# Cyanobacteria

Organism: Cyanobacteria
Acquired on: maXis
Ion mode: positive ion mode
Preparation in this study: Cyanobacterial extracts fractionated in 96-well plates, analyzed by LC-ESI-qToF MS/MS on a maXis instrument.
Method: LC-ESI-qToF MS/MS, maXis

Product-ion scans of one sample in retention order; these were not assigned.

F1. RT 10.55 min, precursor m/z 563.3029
over 50%: 563.3015 | up to 15%: 226.9512	294.9381	362.9265	430.9128	435.2526	436.2571	447.2148	448.2202	461.2304	534.2602	535.2734	535.2927	536.2776

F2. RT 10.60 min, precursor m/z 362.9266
over 50%: 158.9637	226.9524 | up to 15%: 92.9786	162.0120	222.9480	226.9899	261.0249	275.2422	286.3137	297.1070	297.1722	324.7122	360.2398	361.2486

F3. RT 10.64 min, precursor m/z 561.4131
over 50%: 561.4111 | 15 to 50%: 305.2058	559.3819 | up to 15%: 226.9495	288.9210	320.8581	412.0804	434.2228	492.6541	504.3900	507.2998	534.2446	559.5210	559.5750

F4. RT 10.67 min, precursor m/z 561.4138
over 50%: 561.4116 | up to 15%: 142.9544	203.9046	279.1979	297.9719	305.2036	357.1523	392.8946	443.3360	535.2852	547.2761	558.5596	559.3778	559.5098

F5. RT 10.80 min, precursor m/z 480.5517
over 50%: 441.2992	480.5476 | up to 15%: 144.9273	226.9516	254.2849	345.0081	371.1679	382.2933	441.1362	442.3001	444.3273	445.8641	478.2757	478.3845

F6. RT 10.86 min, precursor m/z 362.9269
over 50%: 158.9633	226.9511 | up to 15%: 90.9765	152.0523	176.0683	180.0974	225.1054	284.1876	284.2983	295.1966	321.1187	360.2332	360.3221	361.3750

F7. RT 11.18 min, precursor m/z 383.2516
over 50%: 342.2187 | 15 to 50%: 343.2257	344.2180 | up to 15%: 148.0239	175.0573	189.0586	219.1015	245.1323	258.1158	259.1505	315.2153	317.1276	317.2112	345.2229

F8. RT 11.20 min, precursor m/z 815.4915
over 50%: 747.5009	748.5015 | 15 to 50%: 469.2770 | up to 15%: 158.9643	229.2232	336.2607	384.8410	447.2966	470.2841	519.2936	608.8251	749.5131	769.3928	769.4854

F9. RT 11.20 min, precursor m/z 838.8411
over 50%: 226.9500 | 15 to 50%: 362.9262	430.9110	498.9070	566.8895	702.8660 | up to 15%: 162.9429	279.1328	294.9413	376.3224	414.8676	634.8713	635.8848	794.5372

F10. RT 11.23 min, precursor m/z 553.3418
over 50%: 497.2812 | 15 to 50%: 498.2836	550.6270 | up to 15%: 282.3114	386.2292	441.2206	441.2875	442.2388	499.2870	500.2872	532.4717	538.3124	550.4864	551.6349

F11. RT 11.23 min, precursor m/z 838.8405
over 50%: 226.9519 | 15 to 50%: 158.9637	294.9386	362.9319	566.8931	634.8788	702.8631 | up to 15%: 280.9987	430.9213	465.2975	491.2632	498.8825	699.2892	704.4091

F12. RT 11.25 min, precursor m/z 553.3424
over 50%: 497.2785 | 15 to 50%: 498.2825 | up to 15%: 140.9603	171.0807	228.2331	282.3145	385.1629	420.8896	441.2167	459.2548	499.2849	500.2838	550.6245	551.6296

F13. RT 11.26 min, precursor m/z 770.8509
over 50%: 158.9640	226.9515 | 15 to 50%: 228.9493	362.9252	430.9156	498.9070	566.8950 | up to 15%: 95.0629	227.9476	313.2807	497.3101	634.8820	638.6177	716.6101

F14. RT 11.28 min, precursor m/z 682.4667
over 50%: 226.9503	569.4558	682.4651 | 15 to 50%: 158.9632	235.1249	369.1567	430.9211	432.9095	440.2410	507.1286	566.8933	597.4131	680.4177	680.5735

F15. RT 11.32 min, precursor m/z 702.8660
over 50%: 226.9501	430.9153 | 15 to 50%: 158.9663	362.9252	498.8987	566.8839 | up to 15%: 159.9657	227.0023	264.8400	363.9236	420.3146	499.9039	635.4174	700.5109

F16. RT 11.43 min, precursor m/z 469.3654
over 50%: 469.3652 | up to 15%: 116.1072	158.9632	200.9547	216.9203	306.8419	355.1685	400.2142	450.2430	451.4558	466.5373	467.2058	467.5439	467.8019

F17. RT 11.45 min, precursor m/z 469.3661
over 50%: 469.3651 | up to 15%: 164.0064	226.9475	241.2676	284.8207	336.9272	381.9217	387.9430	450.8347	464.8710	466.5356	467.2831	467.3193	467.5390

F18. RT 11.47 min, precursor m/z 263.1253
over 50%: 263.1245 | 15 to 50%: 261.1327 | up to 15%: 89.0598	174.1324	190.9781	220.8641	243.0588	260.8518	261.0262

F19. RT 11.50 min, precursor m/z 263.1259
over 50%: 261.1306	263.1259 | up to 15%: 145.0903	149.0730	184.0911	190.9843	229.8423	233.1582	242.8690	252.8604

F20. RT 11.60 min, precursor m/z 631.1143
over 50%: 226.9510 | 15 to 50%: 158.9646	294.9307	362.9256	430.9140	631.1056 | up to 15%: 125.9388	163.1517	296.1579	311.2973	381.4215	430.9781	498.9007	628.8932

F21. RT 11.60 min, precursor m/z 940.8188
over 50%: 226.9513 | 15 to 50%: 362.9316	430.9150	634.8749	695.2599	770.8533	806.5469	937.5223 | up to 15%: 294.9362	421.2576	596.9418	702.8685	805.5419	937.6334

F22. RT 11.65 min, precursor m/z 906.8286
over 50%: 226.9514	702.8635 | 15 to 50%: 158.9619	362.9217	430.9126	498.8940	634.8834	770.8477 | up to 15%: 294.9319	388.8889	565.2354	625.2599	772.8585	903.5625

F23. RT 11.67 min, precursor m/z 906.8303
over 50%: 226.9516 | 15 to 50%: 158.9643	362.9254	430.9108	498.9020	566.8933	634.8770	702.8647	770.8513	903.5750 | up to 15%: 363.9318	636.8854	838.8312	904.5767

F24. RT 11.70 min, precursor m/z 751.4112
over 50%: 709.3839 | 15 to 50%: 226.9519	710.3798	711.3853	749.5143 | up to 15%: 281.9040	404.9204	430.9169	441.2949	469.2907	712.3872	713.3854	747.8449	749.4625

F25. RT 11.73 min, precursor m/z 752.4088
over 50%: 709.4188	710.4243	749.5597 | 15 to 50%: 469.3066	711.4167	712.4229	713.4204	750.5599 | up to 15%: 226.9666	294.9565	618.4410	694.3867	695.3771	750.4625

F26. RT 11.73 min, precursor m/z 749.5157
over 50%: 709.4205 | 15 to 50%: 710.4210	711.4213	712.4218	747.8879 | up to 15%: 226.9623	469.3025	521.3505	631.4755	693.3887	713.4410	746.6207	746.8912	747.5358

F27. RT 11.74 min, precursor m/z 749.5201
over 50%: 709.4195 | 15 to 50%: 469.2999	710.4199	711.4203 | up to 15%: 158.9722	211.2173	226.9624	285.2553	521.3361	693.3898	694.3951	712.4188	746.8890	747.8840

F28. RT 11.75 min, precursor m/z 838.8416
over 50%: 226.9627 | 15 to 50%: 362.9481	430.9367	566.9194	634.9047	702.9028	770.9002 | up to 15%: 227.9669	498.9270	568.9183	614.5045	703.9109	705.9026	750.5714

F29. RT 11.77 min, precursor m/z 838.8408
over 50%: 226.9494 | 15 to 50%: 362.9259	498.9005	566.8975	634.8790	702.8601 | up to 15%: 158.9619	200.9619	227.9569	430.9127	567.8962	607.1548	703.8572	770.8472

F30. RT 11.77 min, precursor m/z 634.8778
over 50%: 226.9502	362.9263 | 15 to 50%: 158.9631	294.9310	430.9112	498.8978 | up to 15%: 90.9760	100.0912	227.9459	296.0502	365.9271	431.9155	569.3814	632.4971

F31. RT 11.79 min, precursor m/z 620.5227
over 50%: 620.5209 | up to 15%: 149.0141	158.9711	226.9523	283.1643	302.8221	367.2888	420.3179	532.2809	550.4751	617.4299	617.4435	617.4575	618.4593

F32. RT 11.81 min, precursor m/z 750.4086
over 50%: 709.3857 | 15 to 50%: 710.3878	711.3864	712.3880 | up to 15%: 226.9492	693.3540	695.3539	713.3887	747.8561	750.4100

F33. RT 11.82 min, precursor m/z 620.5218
over 50%: 620.5282 | 15 to 50%: 617.4305 | up to 15%: 144.0785	202.9552	223.1814	226.9504	261.1811	334.2663	340.3524	343.2262	430.9185	493.5581	617.5903	618.4323

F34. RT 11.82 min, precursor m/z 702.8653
over 50%: 158.9658	226.9526	430.9177 | 15 to 50%: 289.1006	362.9250	431.9214	498.9065	591.3837	593.4054	700.4725 | up to 15%: 345.1652	363.9259	432.9122	566.8934

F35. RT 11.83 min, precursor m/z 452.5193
over 50%: 452.5220 | up to 15%: 178.9834	181.0235	188.9792	197.0976	226.9509	230.2718	238.0500	254.2923	258.2815	261.0267	341.2747	357.7346	449.3693

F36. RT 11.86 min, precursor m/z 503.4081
over 50%: 503.4100 | up to 15%: 158.9684	226.9512	228.9560	282.2445	364.9346	371.1659	388.8557	389.8566	500.3170	500.5145	501.3378	501.3885	501.5051

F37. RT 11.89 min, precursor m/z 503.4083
over 50%: 503.4065 | up to 15%: 158.9659	164.0676	320.8725	363.9394	371.2199	388.8407	389.8350	434.2844	459.3434	500.5168	501.3333	501.3787	501.5218

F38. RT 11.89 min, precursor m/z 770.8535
over 50%: 226.9505 | 15 to 50%: 158.9617	227.9509	362.9290	430.9080	473.0714	498.8989	566.8840	634.8780 | up to 15%: 147.1160	335.3778	345.1639	417.0052	767.6542

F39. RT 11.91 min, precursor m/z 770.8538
over 50%: 226.9500 | 15 to 50%: 158.9639	263.1216	362.9250	417.0121	430.9120	469.2759	473.0728	498.8997	566.8948	634.8756 | up to 15%: 189.1633	292.9661	703.5112

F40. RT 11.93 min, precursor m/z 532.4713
over 50%: 530.5241	532.4681 | 15 to 50%: 226.9512 | up to 15%: 107.9703	118.1231	135.0563	158.9626	362.9242	430.9131	529.3771	529.5205	529.9337	530.4637

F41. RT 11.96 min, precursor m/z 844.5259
over 50%: 775.5349	776.5350 | 15 to 50%: 497.3116 | up to 15%: 413.2799	430.9068	498.3064	519.2875	614.4906	636.8777	776.7603	777.5402	778.5479	797.5112	798.5121

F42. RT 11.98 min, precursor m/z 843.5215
over 50%: 775.5309 | 15 to 50%: 776.5327 | up to 15%: 226.9484	313.2693	497.3074	498.3100	519.2922	566.8823	776.2051	777.5350	797.5140	798.5072	839.6044	843.5178

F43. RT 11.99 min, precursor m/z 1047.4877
over 50%: 775.5280 | 15 to 50%: 226.9502	776.5331	797.5214	1001.4764 | up to 15%: 226.9745	499.9013	508.5401	515.9069	519.2928	535.2780	725.3995	777.5486	865.5054

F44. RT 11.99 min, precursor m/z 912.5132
over 50%: 775.5326	776.5390 | 15 to 50%: 226.9568	777.5477 | up to 15%: 146.1136	239.2346	346.9128	366.8801	496.5694	534.2993	614.7959	638.3999	704.8715	783.7874

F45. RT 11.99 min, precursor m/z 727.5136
over 50%: 685.4339 | 15 to 50%: 686.4393	725.5090	727.5046 | up to 15%: 148.9215	220.1126	371.2044	487.0050	535.5728	592.8184	600.3728	683.4512	687.4400	724.5819

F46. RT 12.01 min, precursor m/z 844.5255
over 50%: 775.5281 | 15 to 50%: 226.9484	776.5303	777.5304 | up to 15%: 146.1219	259.0733	313.2672	497.3080	520.3116	566.8860	778.5265	797.5068	840.4990	841.5177

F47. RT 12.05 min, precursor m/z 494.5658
over 50%: 494.5648 | 15 to 50%: 226.9511	362.9258 | up to 15%: 225.2563	239.2374	242.2496	242.2918	275.1165	379.9168	381.7968	424.9154	451.7896	455.1293	491.3633

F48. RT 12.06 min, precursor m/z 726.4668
over 50%: 685.4343	686.4373 | up to 15%: 687.4401	688.4462

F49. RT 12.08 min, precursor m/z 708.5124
over 50%: 495.2658	551.3267	663.4559	708.5107 | 15 to 50%: 226.9507	439.2051	496.2711	552.3413	664.4573	706.4898 | up to 15%: 454.2573	607.3823	609.4194	705.4375

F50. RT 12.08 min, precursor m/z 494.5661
over 50%: 494.5659 | 15 to 50%: 226.9515 | up to 15%: 158.9651	184.8856	242.2774	254.2821	270.3267	293.0050	294.9412	297.0388	352.9043	362.9246	492.5478	493.0073

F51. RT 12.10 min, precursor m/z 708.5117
over 50%: 495.3836	663.6132 | 15 to 50%: 439.3107	496.3877	551.4598	552.4664	607.5340	664.6145	665.6163 | up to 15%: 363.0132	383.2304	608.5338	705.6098	706.6865

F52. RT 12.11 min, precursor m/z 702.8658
over 50%: 227.0051	431.0193 | 15 to 50%: 159.0007	363.0168	432.0233	499.0231	567.0255 | up to 15%: 295.0094	433.0193	439.3216	495.3918	568.0255	685.5898	700.6898

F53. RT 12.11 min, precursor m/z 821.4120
over 50%: 685.5986 | 15 to 50%: 227.0097	686.6013	687.6063 | up to 15%: 160.1157	161.1428	163.1589	164.1815	242.9801	337.0065	380.0093	520.9340	568.0676	753.7115

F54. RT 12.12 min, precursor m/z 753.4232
over 50%: 685.7606	686.7637	709.7162	711.7169 | 15 to 50%: 687.7651	710.7217	712.7214 | up to 15%: 94.1077	227.0573	363.0911	688.7484	693.6740	713.7265	750.7608

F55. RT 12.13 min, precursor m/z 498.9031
over 50%: 227.0588 | 15 to 50%: 159.0401	295.0742	363.0971	495.8032 | up to 15%: 184.9755	193.1790	209.0939	225.0679	413.8525	433.1637	496.5302	496.7745	497.0395

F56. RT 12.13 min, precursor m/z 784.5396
over 50%: 122.1537	685.7593 | 15 to 50%: 123.1489	124.1454	227.0564	551.5910	663.7621	686.7582 | up to 15%: 125.1683	283.2615	495.5001	607.6750	687.7568	726.8089

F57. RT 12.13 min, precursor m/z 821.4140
over 50%: 685.7596	686.7606 | 15 to 50%: 161.1846	227.0590 | up to 15%: 160.2109	259.0359	259.2666	363.0928	380.1134	431.1163	489.0749	686.8455	687.7759	726.8179

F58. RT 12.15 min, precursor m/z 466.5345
over 50%: 51.0093	159.0417	227.0613	319.0313	450.6961	464.7375 | 15 to 50%: 91.0180	149.1019	229.0647	287.0452	328.0405	360.0388	384.9522	464.5194

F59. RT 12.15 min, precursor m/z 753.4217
over 50%: 685.7695	686.7731	709.7268	711.7300 | 15 to 50%: 687.7807	710.7340	712.7281 | up to 15%: 94.1094	227.0663	431.1298	695.6933	696.6861	713.7378	750.7585

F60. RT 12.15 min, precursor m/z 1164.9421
over 50%: 685.7709 | 15 to 50%: 227.0617	686.7701 | up to 15%: 159.0423	363.1066	495.5149	499.1479	508.7878	509.8011	607.6968	663.7769	687.7829	689.7931	784.1711
